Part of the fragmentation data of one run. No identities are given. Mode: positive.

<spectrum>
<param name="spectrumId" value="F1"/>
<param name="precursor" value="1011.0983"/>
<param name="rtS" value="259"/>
<mz>464.281 522.285 482.291 465.285 523.289 500.303 483.296 462.263 466.284 999.606 504.273 524.285 1000.608 484.296 480.273 501.311 464.170 498.285 505.280 1001.600 486.256</mz>
<intensity>1.000 0.588 0.430 0.300 0.185 0.154 0.126 0.107 0.092 0.063 0.062 0.059 0.057 0.047 0.045 0.039 0.037 0.036 0.033 0.027 0.024</intensity>
</spectrum>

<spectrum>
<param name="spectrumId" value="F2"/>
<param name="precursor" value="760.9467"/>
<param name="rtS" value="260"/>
<mz>464.281 465.284 522.286 466.282 482.292 504.272 486.263 523.288 339.268 483.295 487.269 201.161 505.280 208.064 467.279 524.286</mz>
<intensity>1.000 0.316 0.200 0.123 0.103 0.086 0.077 0.069 0.040 0.039 0.028 0.024 0.023 0.023 0.021 0.020</intensity>
</spectrum>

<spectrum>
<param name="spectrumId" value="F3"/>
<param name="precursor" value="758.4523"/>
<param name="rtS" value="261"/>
<mz>464.282 465.285 486.263 339.267 522.286 466.284 504.275 208.064 201.163 126.022 482.289 487.268 175.148 321.260 148.004 161.131 215.180 149.134 382.203 300.125 356.187 302.137 288.122</mz>
<intensity>1.000 0.254 0.129 0.113 0.100 0.095 0.079 0.070 0.048 0.046 0.044 0.041 0.035 0.031 0.030 0.026 0.026 0.024 0.022 0.020 0.020 0.020 0.020</intensity>
</spectrum>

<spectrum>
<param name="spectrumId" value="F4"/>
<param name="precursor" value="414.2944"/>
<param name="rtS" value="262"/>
<mz>414.294 412.275 223.130 291.194 191.113 145.105 207.135 137.095 155.104 173.099 396.286 107.090 396.258 174.103 237.138 163.114 137.057 95.086 225.139 209.134 105.072 323.225 288.180 187.075 224.120 192.117 119.083 208.140</mz>
<intensity>1.000 0.232 0.229 0.222 0.198 0.148 0.147 0.131 0.127 0.127 0.125 0.124 0.116 0.114 0.111 0.102 0.099 0.097 0.094 0.087 0.081 0.081 0.080 0.078 0.076 0.074 0.074 0.072</intensity>
</spectrum>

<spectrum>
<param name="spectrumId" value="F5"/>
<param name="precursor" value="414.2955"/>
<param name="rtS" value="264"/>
<mz>414.293 412.281 396.291 152.084 173.100 111.079 291.182 394.262 155.108 223.130 342.240 191.104 137.099 139.110 109.106 196.173 212.171 171.111 264.173 224.135 123.081 323.226 187.080 200.162 117.072 226.141 228.167 237.148</mz>
<intensity>1.000 0.346 0.125 0.123 0.121 0.114 0.109 0.103 0.097 0.094 0.093 0.089 0.084 0.079 0.078 0.077 0.075 0.074 0.066 0.064 0.061 0.060 0.059 0.056 0.055 0.055 0.054 0.053</intensity>
</spectrum>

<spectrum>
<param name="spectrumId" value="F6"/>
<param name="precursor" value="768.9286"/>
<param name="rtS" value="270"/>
<mz>464.283 465.284 466.280 482.298 522.275 339.270 502.229 201.165 215.181 135.113 503.236 767.408 466.236 504.259 503.212 302.148 126.020 321.248</mz>
<intensity>1.000 0.307 0.102 0.083 0.056 0.056 0.056 0.031 0.028 0.027 0.025 0.024 0.023 0.023 0.022 0.022 0.022 0.022</intensity>
</spectrum>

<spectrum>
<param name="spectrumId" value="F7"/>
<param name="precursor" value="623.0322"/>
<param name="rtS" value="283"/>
<mz>540.005 623.031 477.987 393.967 558.016 455.985 475.994 415.972 413.979 541.009 331.954 351.960 289.944 353.956 287.946 395.968 457.984 373.967 559.020 291.937 125.993 333.944 309.955 290.931 478.985 329.957 204.973 245.936</mz>
<intensity>1.000 0.969 0.421 0.289 0.288 0.208 0.204 0.169 0.160 0.128 0.128 0.092 0.083 0.074 0.059 0.057 0.055 0.051 0.051 0.050 0.046 0.046 0.046 0.046 0.045 0.045 0.038 0.037</intensity>
</spectrum>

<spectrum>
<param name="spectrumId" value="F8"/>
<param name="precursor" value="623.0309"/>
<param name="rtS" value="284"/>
<mz>540.006 623.032 477.986 558.015 475.993 393.970 455.986 413.977 415.976 331.951 541.009 351.958 457.988 289.938 395.965 353.957 373.962 287.944 478.975 269.939 291.939 559.016 333.948 125.995 329.958 309.946 416.964 411.980</mz>
<intensity>1.000 0.971 0.394 0.362 0.265 0.237 0.207 0.175 0.151 0.117 0.113 0.107 0.087 0.064 0.062 0.059 0.057 0.052 0.050 0.049 0.049 0.046 0.045 0.043 0.043 0.042 0.039 0.038</intensity>
</spectrum>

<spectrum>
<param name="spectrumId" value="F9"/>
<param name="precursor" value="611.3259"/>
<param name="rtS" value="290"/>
<mz>137.046 173.119 307.225 193.124 155.106 225.151 293.211 139.113 187.124 308.228 203.126 151.111 275.200 250.150 325.236 571.264 611.331 387.203 194.133 609.293 589.262 609.354 174.117 161.128 165.119 166.079 390.197 284.154</mz>
<intensity>1.000 0.823 0.677 0.596 0.581 0.569 0.466 0.434 0.362 0.231 0.229 0.220 0.220 0.186 0.184 0.179 0.174 0.166 0.162 0.138 0.138 0.134 0.132 0.126 0.124 0.116 0.115 0.114</intensity>
</spectrum>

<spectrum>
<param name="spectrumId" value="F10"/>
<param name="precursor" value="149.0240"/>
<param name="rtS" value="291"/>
<mz>149.022 121.030 111.046 122.033 105.072 103.057 112.049</mz>
<intensity>1.000 0.875 0.174 0.098 0.056 0.037 0.031</intensity>
</spectrum>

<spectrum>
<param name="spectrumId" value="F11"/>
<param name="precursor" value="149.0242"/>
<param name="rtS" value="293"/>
<mz>149.024 121.028 122.033 105.070 111.046 95.091</mz>
<intensity>1.000 0.818 0.164 0.090 0.053 0.052</intensity>
</spectrum>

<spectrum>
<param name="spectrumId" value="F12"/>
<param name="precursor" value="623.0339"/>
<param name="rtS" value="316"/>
<mz>623.032 540.006 477.988 558.017 475.995 393.971 413.977 455.988 541.012 415.974 331.953 457.979 289.941 351.957 353.955 478.987 287.947 329.959 373.959 352.945 291.936 395.963 269.935 559.023 245.941 333.944</mz>
<intensity>1.000 0.991 0.389 0.334 0.236 0.217 0.174 0.172 0.136 0.131 0.117 0.070 0.068 0.065 0.057 0.056 0.055 0.047 0.044 0.042 0.042 0.039 0.039 0.038 0.037 0.036</intensity>
</spectrum>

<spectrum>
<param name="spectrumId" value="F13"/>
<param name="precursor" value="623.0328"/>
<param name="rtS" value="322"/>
<mz>540.007 623.033 477.989 558.017 393.971 475.995 455.986 413.976 415.971 331.953 541.007 351.958 289.944 457.984 478.990 333.950 245.937 353.955 125.993 311.945 559.022 291.937 329.954 287.947 395.961 373.967 352.947 290.922</mz>
<intensity>1.000 0.927 0.469 0.395 0.285 0.282 0.198 0.197 0.160 0.156 0.139 0.101 0.084 0.082 0.071 0.065 0.065 0.061 0.059 0.047 0.046 0.045 0.044 0.044 0.044 0.044 0.043 0.041</intensity>
</spectrum>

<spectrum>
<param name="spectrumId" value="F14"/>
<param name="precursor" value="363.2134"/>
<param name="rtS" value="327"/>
<mz>310.273 363.215 278.244 173.116 143.088 147.120 95.087 131.086 168.173 109.104 185.098 119.086 213.164 121.098 149.133 227.182 145.102 187.142 117.073 182.155 159.115 277.215 107.085 137.048 155.108 105.070 255.174 157.100</mz>
<intensity>1.000 0.116 0.077 0.061 0.045 0.044 0.044 0.042 0.042 0.036 0.034 0.033 0.032 0.031 0.031 0.030 0.029 0.029 0.029 0.029 0.027 0.026 0.025 0.025 0.024 0.024 0.023 0.023</intensity>
</spectrum>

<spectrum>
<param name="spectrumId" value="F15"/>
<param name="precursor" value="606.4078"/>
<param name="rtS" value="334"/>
<mz>282.180 250.155 307.223 283.183 293.208 251.157 155.107 275.199 308.230 173.119 193.121 606.412 139.111 151.076 165.130 151.110 109.102 181.121 177.127 225.146 223.130 294.216 284.185</mz>
<intensity>1.000 0.742 0.261 0.181 0.120 0.103 0.094 0.081 0.067 0.056 0.056 0.045 0.042 0.030 0.029 0.029 0.026 0.024 0.023 0.021 0.021 0.021 0.021</intensity>
</spectrum>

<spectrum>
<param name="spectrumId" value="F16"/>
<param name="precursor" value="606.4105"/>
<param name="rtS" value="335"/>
<mz>282.180 250.155 307.225 283.184 251.155 293.211 155.108 275.200 193.121 308.229 173.115 325.235 223.134 606.418 151.077 283.142 227.128 151.112 109.101 139.113 181.121 277.216 280.164 604.390 137.049 137.086 284.190</mz>
<intensity>1.000 0.755 0.260 0.160 0.115 0.093 0.088 0.076 0.068 0.052 0.044 0.043 0.040 0.038 0.036 0.035 0.035 0.034 0.032 0.032 0.031 0.026 0.026 0.026 0.026 0.021 0.020</intensity>
</spectrum>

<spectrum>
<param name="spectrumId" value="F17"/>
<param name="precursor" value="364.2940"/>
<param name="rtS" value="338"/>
<mz>364.293 332.267 333.272 304.274 226.255 137.094 234.194 305.272 334.274</mz>
<intensity>1.000 0.519 0.099 0.059 0.014 0.013 0.012 0.011 0.010</intensity>
</spectrum>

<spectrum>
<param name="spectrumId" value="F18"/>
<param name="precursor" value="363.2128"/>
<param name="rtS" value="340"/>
<mz>332.268 333.270 304.274 363.212 361.195 150.102 305.273 137.098 332.178 234.200 109.102 245.192</mz>
<intensity>1.000 0.211 0.149 0.107 0.049 0.039 0.033 0.028 0.027 0.022 0.022 0.020</intensity>
</spectrum>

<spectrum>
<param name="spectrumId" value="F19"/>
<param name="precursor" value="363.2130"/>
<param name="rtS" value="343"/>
<mz>332.269 363.215 361.195 333.268 304.279 345.207 159.079 105.070 151.114 333.218 269.198 273.186 227.180 133.107 245.193 137.094 175.152 203.100 131.088 185.133 332.199 157.101 248.217 145.094 169.104 211.144 185.096 119.086</mz>
<intensity>1.000 0.654 0.209 0.178 0.140 0.093 0.072 0.071 0.064 0.062 0.058 0.056 0.054 0.053 0.052 0.050 0.050 0.050 0.050 0.049 0.048 0.047 0.046 0.042 0.040 0.038 0.038 0.037</intensity>
</spectrum>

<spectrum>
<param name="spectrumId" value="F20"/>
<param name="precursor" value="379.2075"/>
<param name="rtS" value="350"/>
<mz>379.207 147.116 223.152 360.245 105.074 213.090 201.159 240.264 178.128 197.144 123.045 377.321 157.098 117.065 197.097 217.126 205.111 203.129 251.167 173.124 321.219 191.133 360.212 161.090 258.137 173.093 183.111 299.177</mz>
<intensity>1.000 0.180 0.154 0.120 0.119 0.109 0.095 0.093 0.092 0.091 0.091 0.085 0.080 0.078 0.078 0.078 0.077 0.076 0.074 0.073 0.073 0.072 0.071 0.070 0.070 0.069 0.069 0.069</intensity>
</spectrum>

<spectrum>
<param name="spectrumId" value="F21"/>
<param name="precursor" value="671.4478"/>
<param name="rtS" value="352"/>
<mz>347.218 349.230 348.224 371.213 351.246 464.289 350.236 308.236 365.240 323.211 203.125 465.279 175.119 307.227 348.169 329.177 361.212 324.255 668.387 126.019 331.190 204.142 347.129 293.214 275.201 669.357 669.406 339.264</mz>
<intensity>1.000 0.364 0.154 0.124 0.099 0.066 0.064 0.046 0.044 0.042 0.040 0.038 0.035 0.034 0.032 0.032 0.031 0.031 0.031 0.030 0.030 0.029 0.028 0.028 0.027 0.027 0.026 0.026</intensity>
</spectrum>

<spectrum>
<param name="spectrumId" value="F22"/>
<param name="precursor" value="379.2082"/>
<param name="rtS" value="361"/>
<mz>225.108 265.137 147.116 194.161 208.143 322.244 229.149 377.317 350.278 137.095 361.269 147.084 346.239 165.127 193.162 176.115 346.200 377.283 193.118 204.127 318.255 230.152 276.191 334.257 105.070 121.064 95.089 209.133</mz>
<intensity>1.000 0.807 0.329 0.282 0.250 0.234 0.217 0.216 0.215 0.203 0.202 0.199 0.192 0.178 0.178 0.177 0.170 0.170 0.167 0.163 0.148 0.146 0.138 0.138 0.136 0.133 0.131 0.131</intensity>
</spectrum>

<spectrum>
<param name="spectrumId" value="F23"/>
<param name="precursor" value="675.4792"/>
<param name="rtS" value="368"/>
<mz>349.232 351.248 345.201 350.237 352.254 346.203 381.226 347.206 379.205</mz>
<intensity>1.000 0.602 0.211 0.196 0.078 0.061 0.044 0.038 0.036</intensity>
</spectrum>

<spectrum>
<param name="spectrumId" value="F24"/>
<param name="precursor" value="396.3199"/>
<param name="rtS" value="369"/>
<mz>396.320 254.283 255.286 350.314 115.049 368.324 351.315 222.158 256.290 344.231</mz>
<intensity>1.000 0.712 0.129 0.098 0.030 0.021 0.019 0.018 0.015 0.015</intensity>
</spectrum>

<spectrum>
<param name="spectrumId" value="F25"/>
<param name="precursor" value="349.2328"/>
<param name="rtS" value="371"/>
<mz>349.234 209.115 261.104 308.259 129.075 185.096 236.137 105.074 147.084 205.129 223.128 107.091 210.120 137.094 235.132 318.216 163.121 145.099 119.089 135.053 243.075 175.076 275.206 194.115 202.126 205.076 121.103 163.094</mz>
<intensity>1.000 0.070 0.019 0.014 0.012 0.011 0.010 0.010 0.010 0.009 0.009 0.009 0.009 0.008 0.008 0.008 0.008 0.008 0.007 0.007 0.007 0.007 0.007 0.007 0.007 0.007 0.007 0.007</intensity>
</spectrum>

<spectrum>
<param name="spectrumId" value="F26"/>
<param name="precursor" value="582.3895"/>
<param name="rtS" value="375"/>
<mz>582.389 428.388 429.391 508.357 410.377 509.358 255.117 580.344 411.387 564.371 430.391 428.280 349.238 508.289 350.234 122.095 579.368 317.205 365.230 307.198 565.394 151.109 325.234 307.221 202.069 149.137 214.054 579.322</mz>
<intensity>1.000 0.913 0.303 0.271 0.183 0.094 0.071 0.070 0.064 0.063 0.062 0.053 0.052 0.039 0.032 0.030 0.030 0.028 0.027 0.027 0.027 0.027 0.027 0.025 0.024 0.024 0.023 0.023</intensity>
</spectrum>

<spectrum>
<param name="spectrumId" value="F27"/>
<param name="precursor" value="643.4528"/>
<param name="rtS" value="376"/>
<mz>349.233 350.237 317.207 351.241 318.210</mz>
<intensity>1.000 0.199 0.142 0.038 0.027</intensity>
</spectrum>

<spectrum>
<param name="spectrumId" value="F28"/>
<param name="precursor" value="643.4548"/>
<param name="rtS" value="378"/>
<mz>349.233 350.238 317.209 351.247 353.258 318.205 345.208</mz>
<intensity>1.000 0.214 0.153 0.085 0.068 0.029 0.028</intensity>
</spectrum>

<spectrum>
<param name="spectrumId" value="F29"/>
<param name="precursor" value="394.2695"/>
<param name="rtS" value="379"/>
<mz>344.232 376.257 345.234 152.082 394.268 316.237 326.219 377.259 234.160 362.235 260.177 246.159 209.153 190.128 295.189 178.099 222.163 106.051 133.102 210.153 248.144 235.165 254.284 131.084 378.265 105.071 119.086 288.170</mz>
<intensity>1.000 0.822 0.212 0.203 0.160 0.136 0.116 0.115 0.098 0.077 0.076 0.067 0.058 0.054 0.050 0.039 0.035 0.034 0.034 0.033 0.030 0.029 0.026 0.026 0.025 0.024 0.024 0.023</intensity>
</spectrum>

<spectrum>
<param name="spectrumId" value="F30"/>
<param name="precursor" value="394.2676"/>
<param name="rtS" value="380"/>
<mz>344.231 376.258 152.083 345.235 394.271 316.236 209.151 326.222 377.259 234.160 222.159 260.175 246.160 362.245 295.186 248.141 190.134 378.263 247.165 392.331 248.174 178.101 106.050 105.070 327.224 150.106 192.146 190.098</mz>
<intensity>1.000 0.763 0.237 0.221 0.177 0.142 0.133 0.129 0.124 0.107 0.092 0.088 0.068 0.067 0.042 0.038 0.038 0.038 0.036 0.033 0.032 0.032 0.031 0.030 0.029 0.029 0.029 0.029</intensity>
</spectrum>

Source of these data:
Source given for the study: animalia
Instrument: maXis
Preparation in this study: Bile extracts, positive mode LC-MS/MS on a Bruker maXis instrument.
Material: bile
Method: positive mode LC-MS/MS, maXis
Title: Bile Extracts from over 1600 animals Positive mode
Tags: Bile Acids, Animals, Bile Salts
MassIVE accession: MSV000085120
